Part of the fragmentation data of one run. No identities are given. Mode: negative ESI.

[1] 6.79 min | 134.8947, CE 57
Dominant (above 20% of base peak) at m/z 134.895.
Intermediate (5-20%) at m/z 99.926.
Minor (below 5%) at m/z 100.926.

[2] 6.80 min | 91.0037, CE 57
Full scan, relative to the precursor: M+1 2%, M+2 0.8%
Dominant (above 20% of base peak) at m/z 71.139 / 84.099.

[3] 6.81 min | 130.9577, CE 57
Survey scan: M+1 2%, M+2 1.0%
Dominant (above 20% of base peak) at m/z 51.588 / 65.722 / 68.083 / 75.660 / 76.767 / 79.410 / 85.066 / 90.333 / 90.383 / 128.584.

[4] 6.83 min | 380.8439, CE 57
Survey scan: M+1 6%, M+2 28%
Dominant (above 20% of base peak) at m/z 128.960.
Minor (below 5%) at m/z 56.065 / 61.017 / 63.009 / 73.963 / 76.092 / 128.929 / 212.922 / 327.861 / 337.870.

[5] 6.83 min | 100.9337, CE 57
Dominant (above 20% of base peak) at m/z 70.056 / 100.933.

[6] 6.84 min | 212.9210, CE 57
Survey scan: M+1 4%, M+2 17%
Dominant (above 20% of base peak) at m/z 63.962 / 64.970 / 128.960.
Intermediate (5-20%) at m/z 141.002 / 148.113.
Minor (below 5%) at m/z 87.094 / 92.050 / 111.031 / 124.121 / 136.043 / 146.097 / 156.013 / 162.946.

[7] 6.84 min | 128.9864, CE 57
Dominant (above 20% of base peak) at m/z 59.438 / 68.519 / 110.708.

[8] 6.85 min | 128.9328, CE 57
Dominant (above 20% of base peak) at m/z 53.861 / 61.520 / 63.193 / 74.546 / 77.638.

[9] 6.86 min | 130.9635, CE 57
Dominant (above 20% of base peak) at m/z 52.164 / 63.553 / 75.853 / 124.814.

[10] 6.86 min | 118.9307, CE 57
Dominant (above 20% of base peak) at m/z 53.169 / 76.643.

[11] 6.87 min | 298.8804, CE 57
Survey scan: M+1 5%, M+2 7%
Dominant (above 20% of base peak) at m/z 128.960 / 130.957.
Intermediate (5-20%) at m/z 216.531.
Minor (below 5%) at m/z 51.397 / 62.163 / 78.521 / 82.140 / 99.559 / 109.408 / 120.492 / 219.659 / 230.485.

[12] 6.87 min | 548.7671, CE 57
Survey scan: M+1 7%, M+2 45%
Dominant (above 20% of base peak) at m/z 128.960.
Intermediate (5-20%) at m/z 212.921 / 296.882.
Minor (below 5%) at m/z 59.899 / 76.935 / 104.904 / 128.936 / 128.988 / 147.865 / 269.856.

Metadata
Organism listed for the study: Eggerthella lenta
MS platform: Thermo Q Exactive HF hybrid Orbitrap
This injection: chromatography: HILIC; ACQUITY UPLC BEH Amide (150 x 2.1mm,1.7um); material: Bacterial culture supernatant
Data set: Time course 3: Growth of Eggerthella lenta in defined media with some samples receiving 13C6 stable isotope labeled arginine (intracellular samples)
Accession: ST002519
